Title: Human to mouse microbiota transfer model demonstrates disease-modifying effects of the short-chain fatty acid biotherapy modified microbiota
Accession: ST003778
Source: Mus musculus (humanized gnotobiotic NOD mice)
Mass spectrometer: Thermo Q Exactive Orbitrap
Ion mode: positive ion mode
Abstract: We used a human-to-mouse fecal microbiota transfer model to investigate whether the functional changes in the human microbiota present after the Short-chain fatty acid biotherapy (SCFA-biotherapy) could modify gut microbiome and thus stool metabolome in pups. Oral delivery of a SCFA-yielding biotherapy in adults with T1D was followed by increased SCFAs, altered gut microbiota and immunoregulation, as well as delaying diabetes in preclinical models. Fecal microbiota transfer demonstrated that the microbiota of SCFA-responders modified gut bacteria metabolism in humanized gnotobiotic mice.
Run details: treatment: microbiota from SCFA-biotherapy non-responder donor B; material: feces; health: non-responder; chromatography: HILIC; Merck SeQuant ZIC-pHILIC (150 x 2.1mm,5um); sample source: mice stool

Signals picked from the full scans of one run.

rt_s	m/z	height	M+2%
493	260.0782	1.3e6	-
493	194.0683	1.1e6	-
494	226.0711	4.6e6	-
494	224.1398	3.8e6	-
494	190.1272	1.5e6	-
494	248.1034	1.3e6	-
494	383.1826	1.2e6	-
494	354.1556	1.1e6	-
494	250.1293	1.1e6	-
495	113.0711	5.5e6	-
495	220.0979	1.5e6	-
495	264.0864	1.5e6	-
495	294.1453	1.0e6	-
495	357.1660	1.3e6	-
495	859.9136	1.2e6	-
495	298.1470	1.1e6	-
496	217.1188	1.5e6	-
497	178.0904	4.8e6	-
497	278.0887	1.8e6	-
497	322.1768	1.7e6	-
497	133.0974	1.4e6	-
498	225.0873	1.6e6	-
499	300.1070	2.3e6	-
499	375.1747	2.1e6	-
499	263.1401	2.0e6	-
499	278.1605	2.0e6	-
499	258.0799	1.3e6	-
500	303.1555	2.1e6	-
500	264.1456	1.9e6	-
500	262.0938	1.0e6	-
501	218.0929	2.4e6	-
501	982.4820	1.1e6	-
501	151.0394	1.1e6	-
502	200.1036	3.5e6	-
502	352.1992	2.6e6	-
503	284.1119	4.0e6	-
503	331.1293	1.5e6	-
503	397.1636	1.2e6	-
504	376.1606	5.6e6	-
504	196.0838	1.6e6	-
504	380.1940	1.5e6	-
504	222.0985	1.5e6	-
504	408.2141	1.1e6	-
504	306.0981	1.1e6	-
505	280.1403	1.8e6	-
505	274.1411	1.5e6	-
505	231.1344	1.2e6	-
505	319.1496	1.1e6	-
505	278.1392	1.0e6	-
505	474.2839	1.5e6	-
505	337.1581	1.4e6	-
505	201.0765	1.3e6	-
505	259.0809	1.3e6	-
505	397.1716	1.1e6	-
505	253.0906	1.0e6	-
506	356.1329	2.2e6	-
506	268.1541	1.7e6	-
506	482.2343	1.2e6	-
507	395.2029	1.8e6	-
507	429.1904	1.1e6	-
508	505.2957	2.8e6	-
508	282.1197	2.3e6	-
508	373.2813	2.0e6	-
509	310.0901	3.9e6	-
509	292.1179	3.3e6	-
509	317.1831	1.6e6	-
509	157.0864	1.4e6	-
509	401.2876	1.4e6	-
510	243.0868	5.0e6	-
510	433.1346	1.8e6	-
510	598.1773	1.5e6	-
510	290.1369	1.4e6	-
510	367.1514	1.0e6	-
511	256.0818	3.4e6	-
511	238.0828	3.0e6	-
511	131.0706	1.5e6	-
511	237.6454	1.1e6	-
512	184.0974	5.1e6	-
512	152.0710	3.4e6	-
512	521.2773	1.3e6	-
512	245.1502	1.2e6	-
513	166.0503	2.3e6	-
513	256.0648	2.1e6	-
513	344.1331	1.9e6	-
513	337.1535	1.6e6	-
513	255.0975	1.0e6	-
514	203.0925	2.2e6	-
514	342.1189	1.9e6	-
514	332.1705	1.5e6	-
514	307.1286	1.0e6	-
515	250.0947	3.3e6	-
515	308.1616	1.6e6	-
515	358.1090	1.5e6	-
515	397.1729	1.4e6	-
515	154.0867	1.4e6	-
515	341.1347	1.4e6	-
515	365.1710	1.1e6	-
515	268.1296	3.3e6	-
515	351.1769	2.5e6	-
515	315.1712	1.9e6	-
515	289.1395	1.9e6	-
515	501.2607	1.7e6	-
515	361.1698	1.5e6	-
515	366.1553	1.4e6	-
515	323.1241	1.3e6	-
516	264.1340	5.3e6	-
516	287.1606	1.2e6	-
517	289.1184	1.8e6	-
517	243.1176	1.7e6	-
517	334.1500	1.7e6	-
517	338.1831	1.5e6	-
517	129.0549	1.3e6	-
518	134.0815	5.3e6	-
518	249.1166	1.7e6	-
518	335.1240	1.5e6	-
518	238.1288	1.3e6	-
518	299.1606	1.1e6	-
519	170.0927	3.7e6	-
519	500.9258	2.6e6	-
519	237.1237	2.6e6	-
519	347.1935	1.6e6	-
519	352.1601	1.2e6	-
519	371.1461	1.1e6	-
519	173.0928	1.1e6	-
519	283.1653	1.0e6	-
520	161.1370	2.2e6	-
520	191.0822	1.2e6	-
520	141.1138	1.2e6	-
520	218.0488	1.0e6	-
521	320.1333	4.2e6	-
521	217.0822	2.8e6	-
521	216.0983	2.3e6	-
521	164.0922	1.5e6	-
521	241.1020	1.2e6	-
521	383.1468	1.2e6	-
521	320.1138	1.1e6	-
521	196.1083	1.0e6	-
522	289.0925	4.7e6	-
522	346.1773	1.3e6	-
522	98.0603	1.1e6	-
523	251.1144	1.9e6	-
523	367.1071	1.1e6	-
524	197.1291	1.5e6	-
524	381.1868	1.4e6	-
524	280.1550	1.4e6	-
524	115.0505	1.2e6	-
524	201.0959	1.2e6	-
524	266.1390	1.1e6	-
525	268.1050	3.8e6	-
525	317.1347	1.9e6	-
525	486.1971	1.1e6	-
525	197.0651	2.7e6	-
525	188.0383	2.4e6	-
525	435.2363	1.9e6	-
525	750.8833	1.8e6	-
525	103.0504	1.6e6	-
526	202.1080	5.6e6	-
526	324.1288	4.1e6	-
526	362.1820	2.8e6	-
526	324.1583	2.1e6	-
526	313.1527	2.0e6	-
526	501.5942	1.7e6	-
526	382.1136	1.6e6	-
526	280.1042	1.2e6	-
526	132.0659	1.0e6	-
527	503.2797	1.8e6	-
527	381.1653	1.8e6	-
527	448.2185	1.1e6	-
528	205.0825	1.1e6	-
529	211.1081	2.1e6	-
529	751.3847	1.8e6	-
529	252.0984	1.5e6	-
530	280.1291	5.6e6	-
530	126.0552	5.2e6	-
530	284.1492	4.1e6	-
530	123.0444	1.2e6	-
530	327.1269	1.1e6	-
530	507.2566	1.1e6	-
530	250.0716	1.1e6	-
531	278.1252	4.0e6	-
531	210.0976	3.3e6	-
531	987.9851	3.0e6	-
531	281.0773	2.6e6	-
531	126.0917	2.0e6	-
531	272.1252	2.0e6	-
531	214.0711	1.9e6	-
531	378.2126	1.5e6	-
531	226.1277	1.3e6	-
531	239.1122	1.2e6	-
531	378.1181	1.2e6	-
532	215.1395	4.0e6	-
532	301.1393	2.4e6	-
532	244.0989	1.7e6	-
532	374.2043	1.6e6	-
533	204.0873	4.5e6	-
533	229.0982	3.0e6	-
533	465.2716	2.6e6	-
533	417.1872	1.5e6	-
533	204.0444	1.2e6	-
533	407.1918	1.1e6	-
